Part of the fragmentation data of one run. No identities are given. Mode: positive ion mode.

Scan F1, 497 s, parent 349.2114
idx	mz	abundance
1	179.1449	1329
2	347.0994	548
3	349.2103	9999

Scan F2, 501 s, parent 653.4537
idx	mz	abundance
1	349.2123	9999
2	350.2137	2198
3	651.3698	2269

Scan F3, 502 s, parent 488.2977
idx	mz	abundance
1	184.8898	270
2	349.2125	1161
3	432.2353	867
4	433.2353	285
5	486.1190	240
6	488.2979	9999

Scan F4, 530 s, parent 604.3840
idx	mz	abundance
1	184.8893	601
2	548.3168	731
3	549.3273	315
4	602.3705	1651
5	604.3821	9999

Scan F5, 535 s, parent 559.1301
idx	mz	abundance
1	184.8869	1161
2	185.8896	510
3	377.2012	738
4	486.4315	1161
5	487.4356	631
6	559.1320	9999

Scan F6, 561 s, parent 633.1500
idx	mz	abundance
1	145.0488	196
2	184.8905	140
3	223.0617	267
4	357.0683	140
5	633.1493	9999

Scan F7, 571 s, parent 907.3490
idx	mz	abundance
1	283.0201	563
2	284.8152	172
3	305.9764	130
4	627.5312	91
5	649.5152	117
6	650.5130	125
7	907.3507	9999

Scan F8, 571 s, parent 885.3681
idx	mz	abundance
1	91.0534	732
2	119.0863	4953
3	120.0894	701
4	184.0747	501
5	184.8871	386
6	190.9007	772
7	282.8181	399
8	284.8118	1141
9	305.9812	710
10	377.0582	1229
11	384.7399	657
12	495.1245	493
13	571.1664	941
14	572.1717	359
15	627.5375	1438
16	649.2102	2485
17	650.2083	754
18	651.2191	471
19	689.2458	2597
20	690.2457	1251
21	767.2906	3798
22	768.2961	1736
23	769.2968	1433
24	807.3199	3742
25	808.3256	1726
26	809.3284	795
27	885.3648	9999

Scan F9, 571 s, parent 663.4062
idx	mz	abundance
1	184.8903	525
2	284.8154	1401
3	341.2984	408
4	607.3481	459
5	661.4790	464
6	663.4065	9999

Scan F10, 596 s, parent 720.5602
idx	mz	abundance
1	184.0727	9999
2	190.9013	3786
3	264.2702	2330
4	265.2749	1319
5	284.8144	2226
6	311.2576	1524
7	381.3016	1610
8	384.7398	3357
9	405.1949	1370
10	717.5161	1934

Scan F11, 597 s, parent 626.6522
idx	mz	abundance
1	190.9012	3462
2	191.9022	1110
3	309.9540	422
4	331.9525	635
5	349.2747	809
6	351.9586	717
7	393.9688	611
8	394.9775	839
9	413.9783	533
10	415.9761	533
11	457.9878	378
12	477.9834	771
13	541.0036	1871
14	542.0142	771
15	559.0157	1008
16	560.0154	480
17	570.4127	1861
18	571.4220	877
19	623.0308	9999
20	624.0333	7782
21	625.0305	712

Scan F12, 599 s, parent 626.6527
idx	mz	abundance
1	190.9015	2441
2	204.9685	359
3	226.1795	326
4	270.2051	578
5	289.9414	314
6	311.2932	392
7	341.2473	425
8	349.2785	471
9	382.3378	942
10	393.9709	434
11	394.9750	326
12	395.9687	334
13	456.3464	504
14	476.9984	595
15	478.9944	516
16	540.0042	549
17	541.0053	1313
18	542.0149	1057
19	559.0211	454
20	560.0248	322
21	570.4091	446
22	571.4167	363
23	622.0253	533
24	623.0311	9999
25	624.0332	7948
26	625.0227	599

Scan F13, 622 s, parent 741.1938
idx	mz	abundance
1	147.0678	959
2	149.0447	2490
3	151.0436	611
4	167.0551	2778
5	184.0754	585
6	221.0845	1452
7	225.0406	1557
8	226.0450	1071
9	239.0963	2832
10	240.0923	604
11	281.0517	3139
12	282.0507	1459
13	283.0516	913
14	285.0110	828
15	299.0627	9999
16	300.0657	2430
17	301.0635	979
18	326.9665	756
19	327.9671	512
20	341.0165	1688
21	342.0164	677
22	342.9985	578
23	344.9768	2398
24	345.9805	710
25	347.0963	651
26	355.0708	1379
27	356.0712	768
28	357.0656	585
29	359.0309	3706
30	360.0341	1622
31	361.0241	1143
32	415.0375	2595
33	416.0346	795
34	417.0377	801
35	429.0934	651
36	430.0852	558

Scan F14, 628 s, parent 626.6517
idx	mz	abundance
1	190.9010	8456
2	191.9026	937
3	208.9122	970
4	287.9457	642
5	353.9643	507
6	415.9741	636
7	417.9493	584
8	456.9869	693
9	476.9991	726
10	541.0229	880
11	623.0327	9999
12	624.0332	8163
13	625.0403	867

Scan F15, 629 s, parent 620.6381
idx	mz	abundance
1	168.0025	382
2	269.9352	570
3	274.9337	342
4	284.8142	342
5	287.9437	350
6	289.9424	573
7	290.9317	311
8	291.9347	438
9	309.9514	333
10	311.9474	322
11	331.9542	1115
12	333.9493	331
13	351.9588	868
14	352.9421	331
15	353.9566	618
16	373.9660	428
17	391.9759	396
18	393.9710	1465
19	394.9791	263
20	395.9662	396
21	411.9834	280
22	413.9777	1268
23	415.9742	1296
24	416.9687	356
25	455.9889	2199
26	457.9838	633
27	475.9928	2416
28	476.9917	271
29	477.9887	3415
30	478.9825	342
31	495.9991	390
32	540.0057	9999
33	541.0083	1196
34	558.0154	3488
35	559.0223	455
36	602.0223	265

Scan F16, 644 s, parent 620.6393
idx	mz	abundance
1	80.9479	444
2	125.9910	453
3	146.0009	387
4	204.9744	431
5	245.9378	395
6	248.9790	523
7	269.9426	602
8	274.9294	435
9	284.8114	888
10	285.8147	501
11	287.9438	453
12	291.9416	532
13	302.8221	488
14	329.9576	589
15	331.9554	1323
16	333.9472	598
17	336.9543	505
18	351.9589	1293
19	352.9445	752
20	353.9597	637
21	393.9725	2949
22	395.9598	514
23	413.9777	1784
24	414.9629	448
25	415.9719	2043
26	455.9884	2153
27	456.9929	497
28	457.9868	624
29	475.9934	3208
30	476.9991	422
31	477.9906	5048
32	478.9916	725
33	540.0063	9999
34	541.0132	1450
35	558.0181	3974
36	559.0267	598

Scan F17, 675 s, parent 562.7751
idx	mz	abundance
1	90.9771	4973
2	158.9638	6489
3	226.9515	4404
4	252.2699	1341
5	253.2711	391
6	264.2686	9999
7	265.2715	1745
8	282.2779	2583
9	308.2922	428
10	310.3105	682
11	546.5374	414
12	559.5130	1148
13	560.5117	2649

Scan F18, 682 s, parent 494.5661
idx	mz	abundance
1	90.9769	5995
2	158.9635	5117
3	190.9015	544
4	226.9503	1188
5	270.3106	438
6	494.5658	9999

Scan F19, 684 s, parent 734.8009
idx	mz	abundance
1	90.9769	808
2	158.9639	2968
3	184.0732	470
4	200.9525	326
5	226.9510	9999
6	227.9565	526
7	228.9586	292
8	294.9373	516
9	324.8966	214
10	362.9264	1110
11	430.9081	443
12	691.5109	363

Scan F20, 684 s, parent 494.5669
idx	mz	abundance
1	90.9771	6581
2	158.9637	6088
3	162.0493	564
4	226.9504	1804
5	326.8722	458
6	494.5687	9999

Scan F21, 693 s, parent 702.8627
idx	mz	abundance
1	90.9770	925
2	158.9633	3313
3	200.9519	619
4	226.9516	9999
5	227.9543	444
6	294.9385	349
7	362.9265	1533
8	430.9093	298

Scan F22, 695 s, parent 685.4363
idx	mz	abundance
1	226.9494	95
2	685.4360	9999

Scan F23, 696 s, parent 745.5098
idx	mz	abundance
1	83.0611	9999
2	84.0636	442
3	90.9761	487
4	158.9650	978
5	176.0683	355
6	200.9531	2425
7	216.9213	660
8	226.9512	1670
9	238.9539	369
10	270.9757	464
11	312.0439	355
12	336.9279	1506
13	404.9159	751
14	685.4359	705

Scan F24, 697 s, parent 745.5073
idx	mz	abundance
1	83.0611	9999
2	135.0037	611
3	158.9645	2036
4	175.0329	509
5	200.9528	7699
6	226.9504	4431
7	268.9616	563
8	270.9757	1946
9	336.9265	2827

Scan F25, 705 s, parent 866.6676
idx	mz	abundance
1	90.9775	425
2	158.9634	1400
3	200.9501	171
4	226.9513	7162
5	227.9544	204
6	256.9586	182
7	294.9391	353
8	320.8634	204
9	336.9290	217
10	362.9258	1968
11	363.9339	243
12	364.9270	171
13	430.9140	1460
14	498.9000	294
15	524.8289	213
16	864.6523	432
17	866.6713	9999

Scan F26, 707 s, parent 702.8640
idx	mz	abundance
1	90.9771	856
2	158.9642	3000
3	226.9515	9999
4	227.9568	368
5	294.9401	523
6	362.9270	1269
7	430.9136	735

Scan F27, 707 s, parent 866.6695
idx	mz	abundance
1	90.9782	180
2	158.9637	1152
3	200.9531	318
4	216.9220	172
5	226.9518	6874
6	227.9608	276
7	294.9385	660
8	320.8624	346
9	336.9287	195
10	362.9263	2087
11	363.9278	291
12	388.8578	185
13	392.8862	265
14	430.9143	1328
15	456.8412	216
16	566.8878	254
17	864.6621	541
18	866.6695	9999

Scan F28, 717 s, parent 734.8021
idx	mz	abundance
1	90.9768	1065
2	158.9638	3264
3	226.9514	9999
4	227.9550	379
5	294.9410	524
6	362.9283	1401
7	430.9160	659
8	673.4963	333
9	691.5091	311

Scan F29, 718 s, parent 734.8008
idx	mz	abundance
1	90.9779	889
2	158.9643	2656
3	226.9514	9999
4	227.9530	432
5	294.9384	484
6	362.9250	1326
7	430.9102	440
8	673.4902	313
9	691.5090	309

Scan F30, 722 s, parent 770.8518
idx	mz	abundance
1	90.9774	327
2	158.9639	1791
3	226.9514	9999
4	227.9558	445
5	294.9391	785
6	362.9260	2046
7	430.9118	1334
8	498.9069	369

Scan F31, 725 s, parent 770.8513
idx	mz	abundance
1	90.9768	259
2	158.9636	1319
3	226.9512	9999
4	227.9568	373
5	294.9387	581
6	362.9263	1996
7	430.9136	1235

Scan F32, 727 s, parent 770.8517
idx	mz	abundance
1	90.9773	608
2	158.9638	1625
3	226.9513	9999
4	227.9554	330
5	294.9385	530
6	362.9277	2524
7	430.9136	1456
8	498.9051	220

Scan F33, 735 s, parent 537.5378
idx	mz	abundance
1	90.9772	315
2	200.9522	2715
3	226.9550	362
4	256.2610	464
5	281.2940	1191
6	282.2798	9999
7	283.2836	2291
8	299.3062	2386
9	300.3048	554
10	336.9290	362
11	535.2901	326
12	537.5427	319

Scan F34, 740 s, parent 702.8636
idx	mz	abundance
1	90.9773	994
2	158.9636	2219
3	200.9502	310
4	216.9245	211
5	226.9515	9999
6	227.9564	423
7	294.9374	400
8	362.9268	1214
9	430.9151	426

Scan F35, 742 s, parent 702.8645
idx	mz	abundance
1	90.9769	544
2	158.9643	3017
3	200.9521	626
4	226.9521	9999
5	227.9531	657
6	228.9576	233
7	294.8645	385
8	294.9415	577
9	359.8849	212
10	362.8550	282
11	362.9278	1640
12	430.9127	619

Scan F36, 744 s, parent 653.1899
idx	mz	abundance
1	90.9772	2434
2	158.9629	6225
3	174.9532	2110
4	200.9520	8520
5	216.9406	361
6	226.9516	9999
7	242.9422	1310
8	268.9389	522
9	310.9265	2981
10	326.9168	385
11	329.0792	539
12	336.9259	6054
13	347.0966	2235
14	362.9275	1078
15	378.9120	1144
16	404.9110	2106
17	430.9138	477
18	446.8956	539
19	472.9014	1348
20	540.8901	597
21	653.1891	6518

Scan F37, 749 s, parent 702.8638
idx	mz	abundance
1	90.9763	948
2	158.9638	3210
3	200.9525	458
4	226.8808	304
5	226.9514	9999
6	227.9547	324
7	294.8644	590
8	294.9383	357
9	296.8805	247
10	300.8980	436
11	362.8501	359
12	362.9261	1095
13	430.8377	253
14	430.9123	312
15	644.0099	308

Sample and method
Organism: Kyphosus vaigiensis
MS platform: maXis
Preparation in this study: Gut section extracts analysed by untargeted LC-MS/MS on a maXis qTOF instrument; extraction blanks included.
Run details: setting: farmed; material: gut (foregut or midgut); treatment: Gracilaria diet
Study: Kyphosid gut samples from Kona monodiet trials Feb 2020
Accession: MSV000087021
